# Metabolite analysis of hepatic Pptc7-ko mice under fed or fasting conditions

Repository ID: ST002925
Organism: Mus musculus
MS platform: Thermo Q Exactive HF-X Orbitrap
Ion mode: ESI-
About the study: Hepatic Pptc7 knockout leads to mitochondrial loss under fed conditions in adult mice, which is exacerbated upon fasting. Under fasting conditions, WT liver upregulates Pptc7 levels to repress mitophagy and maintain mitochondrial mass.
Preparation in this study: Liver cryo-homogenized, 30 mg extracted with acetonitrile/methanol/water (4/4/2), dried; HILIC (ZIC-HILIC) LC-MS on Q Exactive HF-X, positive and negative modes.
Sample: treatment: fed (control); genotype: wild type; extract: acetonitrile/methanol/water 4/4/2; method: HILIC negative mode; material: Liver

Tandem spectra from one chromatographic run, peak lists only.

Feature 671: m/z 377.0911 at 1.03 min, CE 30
372.870 4.4
360.147 10.4
359.858 4.9
354.862 5.4
335.881 5.0
317.870 48.6
316.871 7.9
314.873 69.8
298.110 49.3
295.887 31.0
294.889 6.6
292.891 59.4
282.251 5.7
277.876 32.1
276.878 5.6
274.881 85.9
261.906 7.2
254.122 4.9
233.924 7.4
232.924 8.4
227.007 10.1
194.939 9.2
124.006 36.6
121.111 3.6
96.959 33.1
80.964 4.2
74.936 4.1
61.987 100.0

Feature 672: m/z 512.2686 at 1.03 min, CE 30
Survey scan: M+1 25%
512.269 100.0
434.805 0.8
412.825 0.6

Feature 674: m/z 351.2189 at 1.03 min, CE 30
351.218 100.0
336.031 0.9
333.208 1.0
333.170 0.8
332.844 4.1
314.874 1.2
308.852 2.1
300.055 0.9
292.892 4.5
290.840 0.9
274.881 4.0
271.134 1.0
271.097 3.7
271.061 19.8
269.249 2.0
269.212 1.7
269.176 1.7
269.045 4.6
257.021 1.4
255.233 32.4
171.102 1.3
149.024 2.1
116.927 1.1
96.959 3.6
80.964 1.1
79.956 1.4
61.987 1.8
59.013 1.5

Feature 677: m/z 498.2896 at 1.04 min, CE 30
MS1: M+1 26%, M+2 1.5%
498.289 100.0
415.832 1.5

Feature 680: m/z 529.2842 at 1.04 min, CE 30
523.996 13.9
512.783 16.2
470.498 14.0
244.807 18.4
232.011 14.8
226.901 43.2
221.216 13.6
213.900 13.1
170.974 13.5
155.905 14.5
122.975 100.0
117.014 18.1
108.139 14.8
85.983 12.8
61.987 25.8
57.057 15.3

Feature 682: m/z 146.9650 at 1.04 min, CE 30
146.965 2.3
61.987 100.0
57.975 15.0

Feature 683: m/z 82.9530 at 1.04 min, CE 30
82.953 100.0
66.958 3.7

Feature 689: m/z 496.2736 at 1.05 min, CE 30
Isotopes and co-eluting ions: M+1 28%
496.274 100.0
436.806 0.5
435.806 1.4
414.832 1.8
413.824 1.4

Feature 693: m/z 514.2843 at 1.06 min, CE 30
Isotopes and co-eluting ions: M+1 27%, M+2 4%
514.284 100.0

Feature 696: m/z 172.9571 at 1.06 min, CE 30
172.957 14.1
154.946 100.0

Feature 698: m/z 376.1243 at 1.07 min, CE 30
332.884 14.9
315.872 2.4
314.873 100.0
296.861 2.5
294.899 4.0
292.891 57.2
276.888 4.4
275.880 2.1
274.881 78.8
254.906 2.6
232.924 2.9
194.939 5.0
75.008 2.8

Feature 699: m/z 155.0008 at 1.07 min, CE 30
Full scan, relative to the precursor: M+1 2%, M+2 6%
136.936 2.7
59.013 100.0

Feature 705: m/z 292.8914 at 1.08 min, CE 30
292.891 24.1
274.881 100.0
232.924 16.0

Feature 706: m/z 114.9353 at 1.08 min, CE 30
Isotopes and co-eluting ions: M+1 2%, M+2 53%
114.935 100.0
114.856 0.7

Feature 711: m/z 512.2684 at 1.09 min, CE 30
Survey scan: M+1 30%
512.268 100.0

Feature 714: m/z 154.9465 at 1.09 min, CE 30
154.946 35.0
136.936 2.4
59.013 100.0

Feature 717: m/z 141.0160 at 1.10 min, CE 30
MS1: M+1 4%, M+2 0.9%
141.020 19.8
63.947 2.6
59.013 100.0
58.983 2.2

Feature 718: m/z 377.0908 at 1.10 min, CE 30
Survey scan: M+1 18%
360.149 4.5
359.858 5.6
335.882 5.5
334.804 3.7
334.173 5.6
332.883 5.1
317.870 30.3
316.871 4.5
314.873 58.5
300.054 5.6
298.116 24.4
295.887 19.4
292.891 60.1
279.918 4.2
277.876 24.5
274.881 85.1
261.906 7.7
255.906 3.7
252.127 6.2
233.924 8.7
232.924 6.9
227.105 5.4
194.940 6.9
176.929 3.7
124.006 23.5
96.959 33.3
80.964 4.0
61.987 100.0

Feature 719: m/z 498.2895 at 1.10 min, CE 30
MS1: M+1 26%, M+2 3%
498.289 100.0
415.833 0.6

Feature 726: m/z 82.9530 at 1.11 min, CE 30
82.953 100.0
66.958 3.7

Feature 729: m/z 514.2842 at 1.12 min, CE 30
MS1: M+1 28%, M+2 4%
514.284 100.0

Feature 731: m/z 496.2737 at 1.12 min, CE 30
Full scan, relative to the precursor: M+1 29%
496.274 100.0
435.807 1.2
414.833 1.9
413.825 1.9

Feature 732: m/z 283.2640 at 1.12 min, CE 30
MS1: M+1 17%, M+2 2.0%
283.264 100.0
283.155 0.6
283.110 1.7
282.955 0.6

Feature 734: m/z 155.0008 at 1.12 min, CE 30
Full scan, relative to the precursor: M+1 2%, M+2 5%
136.936 3.3
59.013 100.0
58.983 2.2

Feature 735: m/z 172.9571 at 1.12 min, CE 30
172.957 13.3
154.946 100.0

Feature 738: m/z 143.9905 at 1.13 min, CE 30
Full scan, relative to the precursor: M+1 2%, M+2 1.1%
61.987 100.0

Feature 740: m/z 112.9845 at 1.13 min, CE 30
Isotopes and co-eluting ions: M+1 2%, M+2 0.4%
112.984 8.6
95.951 2.2
68.995 100.0

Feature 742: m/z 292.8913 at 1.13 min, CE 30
292.891 25.1
274.881 100.0
232.924 16.2

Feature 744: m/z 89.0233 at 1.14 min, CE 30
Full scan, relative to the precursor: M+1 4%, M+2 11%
89.023 100.0
87.008 1.6
83.884 0.6
71.013 2.6
60.992 1.0

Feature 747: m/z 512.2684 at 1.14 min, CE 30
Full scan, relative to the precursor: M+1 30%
512.268 100.0

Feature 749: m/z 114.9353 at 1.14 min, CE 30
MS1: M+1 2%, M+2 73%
114.935 100.0
97.930 0.7
71.013 2.8

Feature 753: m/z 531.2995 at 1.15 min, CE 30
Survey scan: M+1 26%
413.823 10.1
310.036 9.4
274.880 13.9
246.806 9.0
228.226 25.2
166.982 12.9
145.001 9.8
133.855 10.1
124.141 8.6
123.045 10.1
122.975 100.0
84.020 9.4
77.040 10.5
61.987 15.7

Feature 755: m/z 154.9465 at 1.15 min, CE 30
154.946 45.0
136.936 3.6
59.013 100.0

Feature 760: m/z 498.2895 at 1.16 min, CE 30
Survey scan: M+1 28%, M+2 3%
498.290 100.0

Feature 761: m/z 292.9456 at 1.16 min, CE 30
274.881 100.0
232.924 17.4

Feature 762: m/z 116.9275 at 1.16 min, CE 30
116.928 100.0
99.925 10.2

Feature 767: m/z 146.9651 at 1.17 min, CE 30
146.965 2.3
61.987 100.0
57.975 17.1

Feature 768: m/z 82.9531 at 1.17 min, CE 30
82.953 100.0
66.958 3.6

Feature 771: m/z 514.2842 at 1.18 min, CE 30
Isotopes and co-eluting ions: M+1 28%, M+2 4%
514.284 100.0
513.537 0.6

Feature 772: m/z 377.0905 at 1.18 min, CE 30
360.149 6.9
334.175 9.7
317.869 44.9
316.871 7.8
314.873 83.8
298.117 37.1
296.863 5.6
295.887 27.8
292.892 61.9
279.918 5.4
277.876 41.3
276.878 7.5
274.881 92.1
261.907 9.0
254.123 9.1
252.128 16.0
228.177 8.4
224.102 4.1
194.940 16.7
192.921 4.5
176.929 6.3
129.055 6.4
124.006 32.9
96.959 40.6
67.079 4.7
61.987 100.0
58.078 4.3

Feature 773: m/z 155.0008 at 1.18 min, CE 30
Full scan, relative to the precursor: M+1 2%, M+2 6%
136.936 3.6
59.013 100.0
58.983 2.3

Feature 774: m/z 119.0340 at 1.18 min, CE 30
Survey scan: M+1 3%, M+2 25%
92.065 33.1
91.029 38.1
85.882 42.0
79.956 100.0
61.987 93.8
59.013 71.1

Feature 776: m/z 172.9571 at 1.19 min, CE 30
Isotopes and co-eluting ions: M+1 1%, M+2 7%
172.957 13.5
154.946 100.0

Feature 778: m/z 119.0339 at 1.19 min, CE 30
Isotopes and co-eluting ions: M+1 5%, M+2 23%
93.034 7.6
79.956 100.0
77.039 19.8
76.979 6.0
69.923 7.4
61.987 17.4

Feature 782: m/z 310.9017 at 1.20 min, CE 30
292.891 58.4
274.881 100.0
61.987 2.2

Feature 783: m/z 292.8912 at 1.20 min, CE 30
292.891 24.7
274.881 100.0
232.924 16.0

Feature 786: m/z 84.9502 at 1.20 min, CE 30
84.950 100.0
68.955 3.2

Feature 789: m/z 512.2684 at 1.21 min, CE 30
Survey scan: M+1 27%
512.269 100.0
511.520 0.6

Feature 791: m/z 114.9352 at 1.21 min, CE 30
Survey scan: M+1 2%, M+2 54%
114.935 100.0
71.013 4.7

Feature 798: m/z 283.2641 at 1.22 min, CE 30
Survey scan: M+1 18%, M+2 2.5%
283.264 100.0
283.110 1.8
282.956 1.2

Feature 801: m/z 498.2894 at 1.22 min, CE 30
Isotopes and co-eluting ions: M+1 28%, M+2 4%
498.289 100.0
